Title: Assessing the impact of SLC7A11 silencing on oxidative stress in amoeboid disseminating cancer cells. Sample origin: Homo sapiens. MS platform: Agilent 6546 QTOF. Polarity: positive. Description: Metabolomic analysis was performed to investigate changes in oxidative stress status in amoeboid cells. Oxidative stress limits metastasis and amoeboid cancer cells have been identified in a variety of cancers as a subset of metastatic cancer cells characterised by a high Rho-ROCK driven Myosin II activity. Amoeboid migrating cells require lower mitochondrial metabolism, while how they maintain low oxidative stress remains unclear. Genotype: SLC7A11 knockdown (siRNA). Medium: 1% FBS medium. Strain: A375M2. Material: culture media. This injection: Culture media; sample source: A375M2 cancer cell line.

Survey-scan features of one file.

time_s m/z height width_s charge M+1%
422 266.079 6.4e3 6 - -
422 668.009 6.4e3 6 - -
422 763.162 6.3e3 4 - -
422 175.106 6.1e3 5 - -
422 230.137 5.9e3 23 - -
423 326.130 3.5e4 6 1 16
423 508.013 2.7e4 6 1 18
423 210.104 1.2e4 6 - -
423 266.111 7.2e3 8 - -
423 523.980 6.5e3 6 - -
423 524.188 6.4e3 9 - -
423 227.132 6.2e3 7 - -
424 276.142 4.4e4 15 1 17
424 554.172 8.6e3 6 - -
424 576.154 6.2e3 6 - -
425 316.134 1.1e4 11 - -
425 414.152 8.9e3 6 - -
425 313.148 6.1e3 21 - -
425 599.105 6.0e3 7 - -
426 164.080 2.1e4 6 - -
426 111.054 1.5e4 6 - -
426 134.070 1.4e4 7 - -
426 229.116 9.5e3 8 - -
426 269.108 8.1e3 22 - -
426 593.089 7.0e3 7 - -
426 769.051 6.6e3 7 - -
427 237.132 3.5e4 6 1 14
427 401.164 3.1e4 6 1 25
427 423.145 2.5e4 8 1 24
427 325.085 9.8e3 6 - -
427 193.105 9.5e3 8 - -
427 471.021 8.9e3 8 - -
427 285.103 7.4e3 6 - -
427 138.101 7.3e3 5 - -
427 158.080 6.7e3 8 - -
428 168.062 1.7e4 5 - -
428 158.959 1.6e4 6 - -
428 412.085 1.4e4 9 - -
428 202.923 1.1e4 28 - -
428 176.970 1.0e4 7 - -
428 434.067 9.8e3 9 - -
428 146.080 8.5e3 13 - -
428 104.070 7.9e3 7 - -
428 301.075 7.4e3 7 - -
429 476.131 2.3e4 5 1 21
429 481.002 1.7e4 14 - -
429 412.861 1.7e4 25 - -
429 367.992 1.3e4 21 1 17
429 238.117 9.9e3 7 - -
429 176.064 8.9e3 16 - -
429 146.059 8.2e3 6 - -
429 214.926 7.4e3 6 - -
429 200.075 7.0e3 25 - -
429 325.107 6.1e3 7 - -
430 317.119 3.3e4 6 1 18
430 601.151 2.6e4 7 1 24
430 170.091 2.0e4 7 - -
430 623.133 1.8e4 6 1 21
430 242.915 1.0e4 21 - -
430 427.179 9.9e3 5 - -
430 434.843 9.6e3 15 - -
430 496.967 6.6e3 6 - -
431 124.086 3.7e4 6 1 10
431 123.078 3.6e4 6 - -
431 109.075 2.9e4 6 - -
431 251.148 1.9e4 5 - -
431 216.053 1.6e4 25 - -
431 311.151 1.1e4 6 - -
431 176.081 9.9e3 6 - -
431 449.160 8.1e3 6 - -
431 472.108 7.0e3 10 - -
431 440.859 7.0e3 23 - -
431 178.096 6.2e3 4 - -
432 370.126 3.1e4 13 1 19
432 403.227 2.5e4 6 1 21
432 421.096 1.6e4 6 - -
432 396.895 1.4e4 26 - -
432 109.004 1.3e4 8 - -
432 487.947 1.2e4 8 - -
432 374.913 1.0e4 39 - -
432 418.877 9.6e3 21 - -
432 541.052 8.9e3 5 - -
432 294.152 8.2e3 6 - -
432 405.119 6.7e3 5 - -
433 220.933 4.3e4 22 - -
433 465.965 2.3e4 7 - -
433 534.107 2.2e4 6 - -
433 149.047 1.8e4 7 - -
433 296.019 1.7e4 6 - -
433 471.980 1.5e4 6 - -
433 205.047 1.1e4 7 - -
433 493.963 1.1e4 6 - -
433 201.111 1.0e4 11 - -
433 525.085 1.0e4 4 - -
433 354.148 9.7e3 13 - -
433 518.137 9.6e3 6 1 33
433 304.148 9.3e3 8 - -
433 556.089 9.0e3 6 - -
433 490.081 8.9e3 7 - -
433 663.907 8.2e3 7 - -
433 785.155 7.6e3 4 - -
433 569.049 6.4e3 4 - -
433 290.003 6.1e3 8 - -
434 289.075 4.5e4 14 1 17
434 256.163 3.9e4 6 1 15
434 181.104 3.4e4 12 - -
434 144.101 2.4e4 7 - -
434 439.110 1.8e4 8 1 20
434 227.111 1.6e4 20 - -
434 147.014 1.3e4 6 - -
434 128.015 1.2e4 9 - -
434 710.070 1.0e4 7 1 31
434 732.048 1.0e4 6 - -
434 159.042 1.0e4 6 - -
434 527.161 9.9e3 7 - -
434 778.212 9.2e3 5 - -
434 268.108 8.3e3 7 - -
434 433.167 7.6e3 11 - -
434 465.034 6.8e3 14 - -
434 549.144 6.7e3 14 - -
434 725.103 6.3e3 11 - -
434 307.062 6.1e3 4 - -
435 460.023 9.8e3 21 - -
435 703.125 7.9e3 9 - -
435 184.115 6.6e3 11 - -
436 130.064 3.4e4 7 1 17
436 203.079 2.0e4 6 - -
436 175.085 1.9e4 5 1 22
436 221.090 1.7e4 7 - -
436 326.130 1.6e4 11 - -
436 157.075 1.2e4 6 - -
436 171.120 1.1e4 15 - -
436 309.153 7.5e3 5 - -
436 773.227 6.9e3 5 - -
437 203.055 2.6e4 10 - -
437 529.123 2.3e4 7 1 31
437 132.043 2.0e4 7 - -
437 485.097 1.4e4 9 1 24
437 705.086 1.2e4 8 - -
437 285.033 9.0e3 24 - -
437 555.160 8.2e3 6 - -
437 513.147 6.9e3 6 - -
437 469.120 6.4e3 8 - -
438 249.069 4.6e4 7 - -
438 197.127 4.3e4 6 1 14
438 317.120 3.2e4 5 - -
438 273.106 3.0e4 7 1 17
438 142.085 2.7e4 14 - -
438 637.148 2.2e4 7 1 27
438 531.085 2.2e4 5 1 20
438 277.137 1.8e4 7 - -
438 103.020 1.4e4 7 - -
438 493.139 1.3e4 6 1 22
438 209.100 1.2e4 13 - -
438 525.129 1.1e4 6 - -
438 557.119 1.1e4 5 - -
438 125.070 1.0e4 17 - -
438 515.116 1.0e4 6 - -
438 707.048 9.0e3 5 - -
438 172.041 8.5e3 6 - -
438 146.058 6.9e3 6 - -
438 775.339 6.6e3 5 - -
438 653.111 6.4e3 6 - -
438 829.075 6.3e3 6 - -
438 317.070 6.3e3 7 - -
439 196.124 4.0e4 9 - -
439 503.207 3.7e4 14 - -
439 213.122 3.1e4 15 1 13
439 168.062 2.2e4 6 - -
439 169.132 2.1e4 8 - -
439 156.064 2.1e4 7 - -
439 153.101 2.0e4 15 - -
439 231.132 1.5e4 6 - -
439 487.015 1.4e4 8 - -
439 166.071 9.9e3 13 - -
439 525.188 9.1e3 6 - -
439 122.059 8.8e3 13 - -
439 401.069 7.3e3 5 - -
439 286.082 6.9e3 14 - -
439 124.074 6.7e3 7 - -
439 190.069 6.4e3 8 - -
439 140.069 6.2e3 7 - -
440 201.077 4.3e4 12 - -
440 436.139 1.3e4 10 1 20
440 455.026 1.3e4 14 - -
440 153.039 8.1e3 11 - -
441 295.124 3.3e4 4 - -
441 262.163 2.6e4 5 - -
441 440.138 1.1e4 5 - -
441 186.074 1.1e4 12 - -
441 716.208 1.1e4 5 - -
441 253.578 8.9e3 6 - -
441 273.143 7.3e3 6 - -
442 132.065 1.2e4 6 - -
442 153.065 1.0e4 19 - -
442 267.128 1.0e4 7 - -
442 110.974 8.7e3 23 - -
442 434.210 8.3e3 8 - -
442 285.037 8.0e3 11 - -
442 295.059 7.2e3 13 - -
